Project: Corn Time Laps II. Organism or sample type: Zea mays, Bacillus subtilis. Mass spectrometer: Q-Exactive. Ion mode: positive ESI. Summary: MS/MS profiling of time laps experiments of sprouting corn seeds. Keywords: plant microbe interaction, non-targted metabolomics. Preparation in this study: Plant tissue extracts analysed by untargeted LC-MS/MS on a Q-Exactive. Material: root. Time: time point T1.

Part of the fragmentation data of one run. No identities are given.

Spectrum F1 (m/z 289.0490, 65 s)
strong (>30%): 261.054 279.065
medium (5-30%): 90.977 174.023 192.033 217.065 235.074 243.044
weak (<5%): 84.960 122.059 200.900 265.803 269.314

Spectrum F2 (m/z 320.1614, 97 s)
strong (>30%): 120.057
medium (5-30%): 123.117 320.162
weak (<5%): 77.080 102.025 146.074 238.772 303.126

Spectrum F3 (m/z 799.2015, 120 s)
strong (>30%): 185.042 231.047 426.101
medium (5-30%): 191.055 203.052 396.090
weak (<5%): 218.042 246.038 409.099

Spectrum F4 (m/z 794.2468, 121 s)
strong (>30%): 196.060 224.055 242.066
medium (5-30%): 166.050 181.037 194.045 212.055
weak (<5%): 137.047 153.055 225.063 447.348

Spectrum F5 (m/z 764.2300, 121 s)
strong (>30%): 166.050 194.045 212.055
weak (<5%): 460.757 496.377 498.039 710.201

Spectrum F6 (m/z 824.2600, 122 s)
strong (>30%): 196.061 224.056 242.066
medium (5-30%): 164.140 164.199 181.036 601.987 742.525 797.062

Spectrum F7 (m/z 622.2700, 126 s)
strong (>30%): 460.221 622.275
weak (<5%): 404.246 431.167

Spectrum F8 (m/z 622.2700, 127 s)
strong (>30%): 460.223 622.278
medium (5-30%): 160.037 228.875 379.710 409.806

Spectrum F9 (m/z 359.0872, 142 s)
strong (>30%): 313.081
medium (5-30%): 177.089 207.099 257.092 341.079
weak (<5%): 91.929 107.148 126.124 229.878 237.910 285.089

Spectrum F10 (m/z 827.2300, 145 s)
strong (>30%): 379.087 409.098
medium (5-30%): 95.010 96.018 97.026 113.021 114.029 125.021 127.036 128.044 141.052 157.047 158.055 169.047 185.042 186.050 230.042 231.047 246.037 260.052 277.055 410.105 440.116
weak (<5%): 83.010 156.039 168.039 203.052 218.041

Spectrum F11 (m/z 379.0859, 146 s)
strong (>30%): 95.010 96.018 97.026 113.021 141.052 157.047 169.047
medium (5-30%): 83.010 91.926 98.034 107.010 111.042 114.028 120.057 125.021 127.036 128.044 139.037 156.039 158.055 158.874 177.054 186.049 379.088

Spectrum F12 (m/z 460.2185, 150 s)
strong (>30%): 460.216
medium (5-30%): 123.116 246.133 314.181
weak (<5%): 260.149 302.161 307.720 344.791 414.335

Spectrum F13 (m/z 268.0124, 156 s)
strong (>30%): 84.960 268.012
medium (5-30%): 102.970 186.112 240.018
weak (<5%): 101.060 120.980 166.050 167.807 172.096 189.036 258.027

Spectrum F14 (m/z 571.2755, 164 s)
strong (>30%): 447.257 489.304 571.276
medium (5-30%): 95.101 227.126 285.168 434.766 565.996

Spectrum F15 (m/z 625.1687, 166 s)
strong (>30%): 317.065
medium (5-30%): 85.028 205.047
weak (<5%): 239.031

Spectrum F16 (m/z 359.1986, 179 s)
strong (>30%): 177.055 314.138
medium (5-30%): 121.065 145.028 177.087

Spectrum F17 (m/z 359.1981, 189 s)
strong (>30%): 177.055 314.138
medium (5-30%): 121.065 145.028 177.088

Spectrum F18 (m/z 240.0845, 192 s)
strong (>30%): 87.044 172.097
medium (5-30%): 158.081 240.084
weak (<5%): 80.041

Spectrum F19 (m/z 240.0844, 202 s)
strong (>30%): 87.044 172.097
medium (5-30%): 158.081 240.084
weak (<5%): 161.178

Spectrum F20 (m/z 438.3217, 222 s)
strong (>30%): 338.232 438.321
medium (5-30%): 195.139 298.200
weak (<5%): 77.988 91.926 132.873 379.394

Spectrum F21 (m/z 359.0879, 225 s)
strong (>30%): 166.050
medium (5-30%): 177.088 194.045
weak (<5%): 110.060 207.098 221.056

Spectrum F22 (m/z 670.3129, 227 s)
strong (>30%): 307.096 325.107 351.086 462.191
medium (5-30%): 121.065 201.054 233.059 265.085 292.072 293.080 297.111 323.091
weak (<5%): 138.091 164.070 237.090 279.101 308.067 488.171

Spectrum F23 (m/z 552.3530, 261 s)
strong (>30%): 338.232 552.351
medium (5-30%): 123.117 195.139 364.250
weak (<5%): 115.039 298.204 346.761

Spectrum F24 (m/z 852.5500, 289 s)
strong (>30%): 437.193 438.197
medium (5-30%): 575.504
weak (<5%): 95.085

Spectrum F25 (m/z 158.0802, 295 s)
strong (>30%): 86.060 87.044 158.081
medium (5-30%): 102.091 112.076

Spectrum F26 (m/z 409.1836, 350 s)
strong (>30%): 116.053 172.115
medium (5-30%): 204.088
weak (<5%): 89.042 391.356

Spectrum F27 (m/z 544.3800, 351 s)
strong (>30%): 183.065
medium (5-30%): 91.927 137.060 165.054 201.076 243.087
weak (<5%): 91.054 93.070 205.222 454.107 486.286

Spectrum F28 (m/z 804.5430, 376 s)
strong (>30%): 736.533
medium (5-30%): 86.097 146.982 621.485 745.473
weak (<5%): 81.070 475.214 511.486 624.466

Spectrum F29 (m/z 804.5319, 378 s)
strong (>30%): 736.534
medium (5-30%): 86.096 91.927 146.982 621.486 745.474
weak (<5%): 234.102 250.843 272.702 358.044 380.359 419.195 423.915 477.489 666.721

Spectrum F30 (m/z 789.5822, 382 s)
strong (>30%): 219.174 233.154 789.582
medium (5-30%): 527.351 571.415 583.417 733.523
weak (<5%): 91.925 177.092 203.144 219.195 321.187 515.353

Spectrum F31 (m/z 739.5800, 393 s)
strong (>30%): 308.149
medium (5-30%): 216.139 234.149 244.133 262.144 280.154 290.138 326.158
weak (<5%): 475.457 716.711

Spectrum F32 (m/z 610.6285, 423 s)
strong (>30%): 282.279 310.310 565.567
medium (5-30%): 281.294 299.304 309.325 327.337
weak (<5%): 84.967 111.087 310.991 313.170 329.195 387.653 423.140 535.553

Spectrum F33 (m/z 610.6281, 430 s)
strong (>30%): 281.295 282.279 309.325 310.310 565.567
medium (5-30%): 299.305 327.337
weak (<5%): 76.908 95.030 210.975 247.912 283.263

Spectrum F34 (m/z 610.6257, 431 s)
strong (>30%): 282.278 309.325 310.310 565.568
medium (5-30%): 281.294 282.307 299.305 327.337
weak (<5%): 83.945 135.003 171.881 213.042 552.453

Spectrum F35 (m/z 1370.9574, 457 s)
strong (>30%): 439.204 495.266 551.328 607.392 663.454
medium (5-30%): 383.141 496.269 552.327 664.451 708.515
weak (<5%): 91.928 327.078 608.395 665.457

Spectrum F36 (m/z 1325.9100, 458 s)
strong (>30%): 383.141 439.204 495.265 551.327 607.391 663.452
medium (5-30%): 327.077
weak (<5%): 91.927 105.126 117.041 320.905 400.865 713.483 1275.114

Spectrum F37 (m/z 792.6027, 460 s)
strong (>30%): 130.159 792.599
medium (5-30%): 198.974
weak (<5%): 130.097 146.982

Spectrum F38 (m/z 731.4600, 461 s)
strong (>30%): 731.458
medium (5-30%): 134.982 156.964 184.073 196.995 301.210 325.212 453.238 475.220 619.470
weak (<5%): 81.070 91.926 92.985 124.937 245.299 281.866 421.205 429.240 451.217 590.522 641.341

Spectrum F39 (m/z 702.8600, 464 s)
strong (>30%): 158.964 226.952
medium (5-30%): 90.976 294.939 362.927 588.968 670.753
weak (<5%): 80.948 257.905 313.175 427.892
